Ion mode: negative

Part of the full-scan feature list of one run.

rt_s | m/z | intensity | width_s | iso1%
317 | 416.109 | 1.1e2 | 4 | -
317 | 500.161 | 1.1e2 | 4 | -
318 | 462.092 | 1.5e3 | 4 | 23
318 | 478.090 | 9.1e2 | 4 | 22
320 | 419.135 | 1.1e2 | 5 | -
321 | 821.325 | 9.2e1 | 5 | -
325 | 500.159 | 1.9e2 | 4 | 33
326 | 591.171 | 2.2e3 | 4 | 33
327 | 736.100 | 1.3e2 | 6 | 48
335 | 757.242 | 8.4e1 | 5 | 39
343 | 543.177 | 1.5e2 | 5 | 26
345 | 367.105 | 1.2e2 | 5 | 24
346 | 591.170 | 2.8e3 | 5 | 32
346 | 736.099 | 2.8e2 | 5 | 35
346 | 691.101 | 1.3e2 | 6 | -
347 | 223.068 | 1.1e2 | 6 | -
361 | 476.107 | 1.8e3 | 5 | 25
362 | 492.105 | 1.1e3 | 6 | 23
362 | 353.108 | 8.8e1 | 5 | -
373 | 591.174 | 4.7e2 | 8 | 32
378 | 519.324 | 9.0e1 | 9 | -
538 | 530.091 | 4.2e2 | 12 | 31
558 | 531.099 | 8.1e1 | 11 | -
604 | 675.364 | 1.6e2 | 36 | 40
606 | 721.364 | 1.1e2 | 7 | -
788 | 485.286 | 8.1e1 | 19 | 38
813 | 485.288 | 1.1e2 | 26 | -
823 | 485.289 | 1.0e2 | 20 | 31
830 | 737.421 | 1.5e2 | 13 | 40
879 | 821.482 | 1.3e2 | 7 | -
879 | 821.472 | 1.0e2 | 10 | -
889 | 765.448 | 1.2e2 | 7 | -
892 | 821.477 | 8.5e1 | 8 | -
895 | 799.592 | 8.0e1 | 9 | -
907 | 619.261 | 2.5e2 | 8 | 50
908 | 759.469 | 1.1e2 | 4 | 53
908 | 200.862 | 1.0e2 | 8 | -
910 | 821.473 | 1.3e2 | 6 | 48
912 | 709.489 | 9.5e1 | 10 | -
912 | 807.498 | 1.8e2 | 5 | 50
912 | 761.491 | 1.6e2 | 5 | 48
912 | 800.604 | 8.2e1 | 7 | -
913 | 800.594 | 8.8e1 | 11 | -
914 | 395.264 | 2.9e2 | 6 | 32
914 | 200.860 | 1.0e2 | 4 | -
915 | 144.927 | 8.3e1 | 65 | -
917 | 709.488 | 8.9e1 | 8 | -
918 | 216.858 | 8.1e1 | 19 | -
920 | 949.557 | 1.1e2 | 8 | 64
921 | 759.474 | 3.8e2 | 4 | 50
922 | 805.491 | 1.2e2 | 5 | -
922 | 591.266 | 1.7e2 | 7 | 53
923 | 116.927 | 4.8e2 | 135 | -
924 | 799.592 | 1.7e2 | 25 | -
926 | 799.588 | 1.7e2 | 2 | -
927 | 807.494 | 9.1e1 | 6 | 56
928 | 791.500 | 1.2e2 | 5 | 50
929 | 216.861 | 8.1e1 | 4 | -
930 | 849.513 | 8.3e1 | 5 | -
931 | 479.376 | 2.3e2 | 13 | -
932 | 759.477 | 1.4e2 | 4 | -
936 | 800.599 | 1.2e2 | 18 | -
938 | 627.448 | 1.5e2 | 14 | 47
939 | 381.287 | 1.8e2 | 6 | 30
941 | 709.488 | 9.8e1 | 26 | -
947 | 117.930 | 1.2e2 | 83 | -
951 | 1133.854 | 9.6e1 | 9 | -
951 | 409.279 | 1.7e2 | 4 | -
951 | 683.503 | 9.7e1 | 14 | -
952 | 199.855 | 1.5e2 | 76 | -
953 | 901.714 | 8.9e1 | 12 | -
955 | 1134.874 | 8.0e1 | 13 | -
959 | 453.340 | 1.4e2 | 4 | 29
959 | 467.321 | 1.1e2 | 7 | -
959 | 901.708 | 9.6e1 | 3 | -
960 | 835.524 | 8.5e1 | 4 | 57
960 | 709.491 | 8.3e1 | 25 | -
963 | 901.721 | 1.0e2 | 4 | -
964 | 409.280 | 1.5e2 | 5 | 35
965 | 800.600 | 1.6e2 | 21 | 42
965 | 521.327 | 8.0e1 | 4 | -
966 | 787.505 | 1.8e2 | 4 | 51
967 | 200.861 | 2.0e2 | 56 | -
970 | 656.515 | 8.8e1 | 6 | -
971 | 800.594 | 1.9e2 | 49 | -
973 | 481.336 | 2.1e2 | 5 | 40
973 | 1134.876 | 1.3e2 | 4 | -
974 | 799.593 | 3.1e2 | 87 | -
974 | 655.513 | 2.5e2 | 13 | 51
975 | 656.524 | 1.3e2 | 6 | -
976 | 1134.862 | 1.5e2 | 14 | -
976 | 465.344 | 1.3e2 | 41 | -
979 | 902.713 | 9.6e1 | 9 | -
980 | 627.448 | 1.0e2 | 9 | 50
981 | 637.269 | 4.3e2 | 4 | 48
981 | 635.254 | 1.4e2 | 4 | -
981 | 687.273 | 1.1e2 | 4 | -
981 | 1211.570 | 1.1e2 | 3 | -
982 | 605.276 | 2.4e3 | 4 | 43
982 | 653.266 | 4.6e2 | 4 | 46
982 | 636.264 | 2.1e2 | 4 | -
982 | 671.268 | 1.3e2 | 4 | -
982 | 670.262 | 1.1e2 | 4 | -
982 | 673.263 | 9.5e1 | 3 | 45
982 | 811.524 | 9.0e1 | 4 | -
982 | 625.267 | 8.4e1 | 4 | -
982 | 621.275 | 1.5e2 | 4 | 44
982 | 798.588 | 8.7e1 | 12 | -
983 | 683.510 | 1.7e3 | 13 | 51
984 | 763.475 | 8.2e1 | 3 | -
984 | 685.515 | 2.6e2 | 15 | -
984 | 686.509 | 8.0e1 | 10 | -
984 | 144.926 | 8.0e1 | 13 | -
985 | 953.553 | 1.3e3 | 4 | 54
985 | 907.549 | 3.2e2 | 5 | 55
985 | 881.497 | 2.6e2 | 4 | 47
985 | 841.464 | 1.7e2 | 5 | 51
985 | 1025.501 | 1.0e2 | 5 | -
985 | 847.437 | 1.1e2 | 4 | 49
986 | 801.436 | 1.0e2 | 5 | 51
987 | 423.329 | 2.9e2 | 4 | 32
988 | 495.319 | 2.1e2 | 4 | -
989 | 100.934 | 3.3e2 | 170 | -
990 | 200.861 | 1.5e2 | 23 | -
990 | 199.858 | 8.2e1 | 8 | -
991 | 574.444 | 4.2e2 | 17 | 26
993 | 572.428 | 3.8e3 | 17 | -
994 | 573.439 | 1.7e3 | 17 | -
994 | 614.473 | 8.8e1 | 10 | -
995 | 452.328 | 1.1e3 | 3 | -
996 | 453.337 | 2.3e2 | 5 | -
996 | 613.467 | 1.9e2 | 9 | 50
996 | 711.503 | 1.5e2 | 11 | 49
998 | 467.352 | 2.3e2 | 5 | -
998 | 468.362 | 8.1e1 | 5 | -
998 | 845.618 | 9.5e1 | 27 | -
1000 | 1121.858 | 1.1e2 | 9 | 61
1000 | 685.515 | 8.2e1 | 3 | -
1001 | 613.458 | 8.5e1 | 7 | -
1002 | 800.599 | 1.3e2 | 19 | -
1002 | 669.520 | 1.0e2 | 4 | -
1002 | 798.588 | 8.1e1 | 16 | -
1004 | 697.506 | 8.7e1 | 7 | -
1005 | 951.777 | 9.7e1 | 7 | -
1006 | 423.334 | 9.1e1 | 4 | -
1010 | 904.698 | 1.1e2 | 15 | -
1010 | 929.713 | 8.3e1 | 4 | -
1011 | 910.735 | 8.3e1 | 14 | -
1011 | 952.783 | 8.0e1 | 14 | 54
1011 | 901.684 | 1.0e3 | 25 | 65
1011 | 671.517 | 1.2e2 | 8 | -
1011 | 466.341 | 1.1e2 | 2 | -
1011 | 713.487 | 9.3e1 | 3 | -
1012 | 1090.841 | 1.0e2 | 3 | -
1012 | 479.335 | 1.0e2 | 8 | -
1012 | 801.604 | 8.9e1 | 13 | 52
1012 | 983.789 | 8.2e1 | 12 | -
1012 | 1148.862 | 1.4e2 | 14 | -
1012 | 655.506 | 8.4e1 | 13 | -
1013 | 887.686 | 1.4e2 | 16 | -
1013 | 805.627 | 9.5e1 | 15 | -
1014 | 697.515 | 3.1e2 | 9 | -
1014 | 1092.842 | 1.1e2 | 9 | -
1015 | 437.342 | 1.6e3 | 4 | 41
1015 | 439.360 | 1.1e2 | 3 | -
1015 | 481.349 | 1.0e2 | 5 | 45
1018 | 1148.849 | 1.3e2 | 5 | -
1018 | 929.699 | 9.5e1 | 20 | -
1019 | 679.409 | 9.1e2 | 5 | 41
1019 | 639.378 | 2.2e2 | 5 | -
1019 | 719.441 | 1.3e3 | 5 | 44
1019 | 685.384 | 5.5e2 | 5 | 43
1019 | 781.473 | 1.6e2 | 4 | 68
1019 | 681.429 | 1.2e2 | 6 | -
1020 | 791.472 | 1.1e4 | 2 | -
1020 | 792.499 | 6.4e3 | 4 | 27
1020 | 745.495 | 8.7e2 | 5 | 48
1020 | 1538.006 | 3.4e2 | 3 | 93
1020 | 1493.014 | 2.6e2 | 3 | 50
1020 | 845.427 | 1.4e2 | 4 | -
1020 | 837.507 | 1.3e2 | 5 | 57
1020 | 277.222 | 1.0e2 | 4 | -
1020 | 640.381 | 9.0e1 | 4 | -
1021 | 808.492 | 2.2e2 | 6 | 56
1021 | 513.313 | 8.7e1 | 3 | -
1022 | 571.384 | 1.6e2 | 4 | -
1022 | 670.526 | 1.5e2 | 6 | -
1022 | 574.441 | 1.1e2 | 7 | -
1022 | 798.592 | 8.1e1 | 21 | -
1022 | 1133.861 | 1.7e3 | 47 | 75
1022 | 985.803 | 1.7e2 | 54 | 66
1022 | 799.588 | 1.6e2 | 7 | -
1022 | 909.740 | 1.4e2 | 28 | -
1022 | 1077.805 | 1.3e2 | 19 | 83
1022 | 725.524 | 1.3e2 | 3 | -
1022 | 1064.795 | 1.1e2 | 4 | -
1022 | 955.561 | 1.1e2 | 5 | -
1022 | 952.792 | 1.0e2 | 12 | -
1022 | 1078.806 | 1.0e2 | 13 | 75
1022 | 983.802 | 1.0e2 | 7 | -
